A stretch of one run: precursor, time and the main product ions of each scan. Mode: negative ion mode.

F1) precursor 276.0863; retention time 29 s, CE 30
mz,intensity
65.9996,84
74.0011,19
79.9581,100
80.9615,47
89.0194,10
90.0314,47
96.9596,48
112.0376,46
119.9870,93
120.9933,75
174.0521,97
188.0331,30
191.0693,23
196.0660,96
216.0683,12
247.0344,34

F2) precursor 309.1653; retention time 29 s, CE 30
mz,intensity
96.9598,100
112.0422,3
183.0072,12
197.0303,3
263.1283,5

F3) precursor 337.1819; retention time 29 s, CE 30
mz,intensity
87.0085,1
96.9592,1
122.0235,1
126.9098,1
183.0078,1
224.0622,1
273.2179,1
275.1553,1
275.1798,1
309.1767,2
337.1822,100

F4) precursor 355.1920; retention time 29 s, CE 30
mz,intensity
183.0107,4
309.1509,1
355.1926,100

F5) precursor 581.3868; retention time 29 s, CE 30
mz,intensity
325.1450,2
413.2205,1
581.3888,100

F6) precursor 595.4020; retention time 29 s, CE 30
mz,intensity
339.1602,2
581.3886,1
595.4041,100

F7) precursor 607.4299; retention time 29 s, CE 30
mz,intensity
323.1625,1
595.4109,2
607.4299,100

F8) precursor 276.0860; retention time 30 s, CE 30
mz,intensity
65.9996,15
79.9583,100
80.9650,10
119.9883,99
119.9976,20
120.9905,15
146.0229,21
155.0369,11
163.0424,12
172.0400,6
174.0607,17
188.0312,13
196.0641,22
219.0586,14
228.0625,17
247.0399,11

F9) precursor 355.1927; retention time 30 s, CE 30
mz,intensity
183.0109,3
184.0191,1
355.1941,100

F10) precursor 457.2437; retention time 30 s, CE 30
mz,intensity
457.2454,100

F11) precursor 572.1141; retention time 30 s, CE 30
mz,intensity
80.9651,100
96.0063,4
142.0512,3
159.9698,24
206.0115,67
303.0934,2
457.2426,2

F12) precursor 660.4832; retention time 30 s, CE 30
mz,intensity
404.2430,1
660.4849,100

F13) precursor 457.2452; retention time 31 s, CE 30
mz,intensity
457.2473,100

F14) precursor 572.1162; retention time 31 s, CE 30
mz,intensity
80.9649,100
96.0080,5
142.0492,2
159.9700,23
206.0118,61

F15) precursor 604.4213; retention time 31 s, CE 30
mz,intensity
348.1840,3
604.4241,100

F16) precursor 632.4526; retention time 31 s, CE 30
mz,intensity
348.1787,1
604.4193,1
632.4554,100

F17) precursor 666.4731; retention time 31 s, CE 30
mz,intensity
410.2325,1
660.4829,1
666.4761,100

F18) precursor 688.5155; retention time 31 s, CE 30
mz,intensity
432.2758,1
666.4709,2
688.5156,100

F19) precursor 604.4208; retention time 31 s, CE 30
mz,intensity
327.1664,1
348.1822,4
604.4249,100

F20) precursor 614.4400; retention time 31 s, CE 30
mz,intensity
330.1718,1
358.2032,1
604.4274,1
614.4467,100

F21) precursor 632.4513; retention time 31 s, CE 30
mz,intensity
301.2159,1
302.2192,2
348.1807,1
614.4435,2
632.4562,100

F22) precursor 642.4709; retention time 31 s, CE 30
mz,intensity
640.4350,1
642.4768,100

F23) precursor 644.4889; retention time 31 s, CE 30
mz,intensity
388.2519,2
644.4935,100

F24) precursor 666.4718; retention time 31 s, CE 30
mz,intensity
410.2328,1
644.4960,17
664.3618,1
666.4773,100

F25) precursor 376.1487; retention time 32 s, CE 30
mz,intensity
126.0591,100
161.0704,1

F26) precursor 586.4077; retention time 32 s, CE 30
mz,intensity
330.1727,3
586.4129,100

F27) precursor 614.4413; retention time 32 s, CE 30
mz,intensity
330.1712,1
358.2021,1
586.4152,1
614.4443,100

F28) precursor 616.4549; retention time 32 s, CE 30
mz,intensity
360.2187,2
388.2482,1
614.4499,1
616.4595,100

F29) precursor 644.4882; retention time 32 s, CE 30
mz,intensity
388.2510,2
644.4910,100

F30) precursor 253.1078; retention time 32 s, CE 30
mz,intensity
65.9969,10
78.9157,11
79.9575,23
96.9595,100
112.0402,34
124.9901,7
139.9814,23

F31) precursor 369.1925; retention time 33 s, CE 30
mz,intensity
96.9592,37
183.0114,35
241.0520,12
269.0836,11
283.1048,12
313.1482,100
313.1696,11
323.1660,9
325.1449,17

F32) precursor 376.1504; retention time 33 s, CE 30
mz,intensity
125.6648,1
126.0601,100
161.0715,3

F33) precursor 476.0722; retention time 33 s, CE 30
mz,intensity
57.9774,1
66.0001,1
84.9379,2
100.9332,10
112.0391,17
128.9660,1
159.0544,3
163.9800,1
169.9518,1
175.9789,3
181.9904,4
193.9899,100
207.9676,11
219.9683,1
224.9744,1
225.9812,46
237.9813,77
238.9908,1
242.9899,3
245.0010,3
260.9988,2
286.9740,5
289.0262,1
333.0183,9
476.0727,4

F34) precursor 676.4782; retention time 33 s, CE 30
mz,intensity
392.2093,1
676.4826,100

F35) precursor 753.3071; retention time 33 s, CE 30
mz,intensity
126.0577,79
251.1035,100
376.1509,57

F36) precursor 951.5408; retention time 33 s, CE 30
mz,intensity
57.9763,1
891.5281,1
951.5475,100

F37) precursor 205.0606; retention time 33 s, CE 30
mz,intensity
125.0230,49
133.0465,50
161.0711,92
189.1333,100

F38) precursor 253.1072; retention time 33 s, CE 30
mz,intensity
65.9969,13
78.9203,29
96.9593,100
127.0585,27
223.0498,49
253.1102,26

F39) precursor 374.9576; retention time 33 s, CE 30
mz,intensity
59.0137,5
112.0409,7
126.0564,100
127.0616,18
161.9717,12
247.0701,15
313.1478,94

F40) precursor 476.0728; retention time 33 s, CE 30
mz,intensity
65.9989,1
99.9241,4
100.9335,10
108.0462,1
112.0412,10
128.9661,2
157.0362,1
159.0516,3
163.0528,2
169.9567,2
175.9797,6
181.9933,3
193.9911,100
207.9699,15
224.9695,1
225.9807,40
237.0954,1
237.9809,66
238.9847,5
242.9880,2
260.9969,2
271.0040,1
286.9730,5
289.0205,2
332.0114,2
333.0177,7
476.0728,3

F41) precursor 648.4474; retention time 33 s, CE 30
mz,intensity
392.2059,3
646.3741,1
648.4479,100

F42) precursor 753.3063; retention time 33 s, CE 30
mz,intensity
126.0591,81
251.1052,100
376.1504,61

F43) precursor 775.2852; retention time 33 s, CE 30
mz,intensity
126.0557,9
251.1024,10
273.0836,28
275.0994,29
310.1150,1
376.1510,12
398.1292,2
400.1457,13
511.1742,5
525.1953,100

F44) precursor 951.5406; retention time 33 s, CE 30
mz,intensity
541.2067,1
891.5233,1
951.5471,100

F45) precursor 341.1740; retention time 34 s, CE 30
mz,intensity
59.0144,2
96.9598,2
183.0112,3
184.0198,1
283.0993,1
341.1726,100

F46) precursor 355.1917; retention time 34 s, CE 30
mz,intensity
169.0429,2
170.0017,1
183.0129,7
184.0188,1
197.0284,1
240.0440,14
255.0674,1
269.0892,1
283.0931,1
297.1168,1
328.0638,1
341.1648,1
341.1829,2
355.1907,100

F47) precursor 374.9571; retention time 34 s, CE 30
mz,intensity
58.9782,4
59.0138,13
65.9996,4
112.0391,3
124.0404,1
126.0109,4
126.0553,100
131.0550,3
157.0115,4
159.9726,18
161.0764,2
161.9671,54
218.0389,2
250.0659,1
285.0927,3

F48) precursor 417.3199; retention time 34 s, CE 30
mz,intensity
59.0146,100

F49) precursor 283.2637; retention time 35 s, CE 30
mz,intensity
265.2514,1
283.2642,100

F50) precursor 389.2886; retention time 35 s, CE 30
mz,intensity
59.0148,100

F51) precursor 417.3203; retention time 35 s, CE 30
mz,intensity
59.0158,100

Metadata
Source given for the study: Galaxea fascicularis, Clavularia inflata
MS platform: ABI Sciex 6600 TripleTOF
Study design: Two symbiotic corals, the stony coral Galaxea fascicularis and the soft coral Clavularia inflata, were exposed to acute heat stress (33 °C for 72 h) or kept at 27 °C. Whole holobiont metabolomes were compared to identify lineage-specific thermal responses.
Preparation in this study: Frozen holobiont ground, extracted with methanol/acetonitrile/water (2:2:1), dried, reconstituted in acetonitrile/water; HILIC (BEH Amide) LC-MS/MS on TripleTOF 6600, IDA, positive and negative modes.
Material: whole coral holobiont
Method: HILIC, negative mode
Treatment: control (27 °C)
Time: 72 h
Project: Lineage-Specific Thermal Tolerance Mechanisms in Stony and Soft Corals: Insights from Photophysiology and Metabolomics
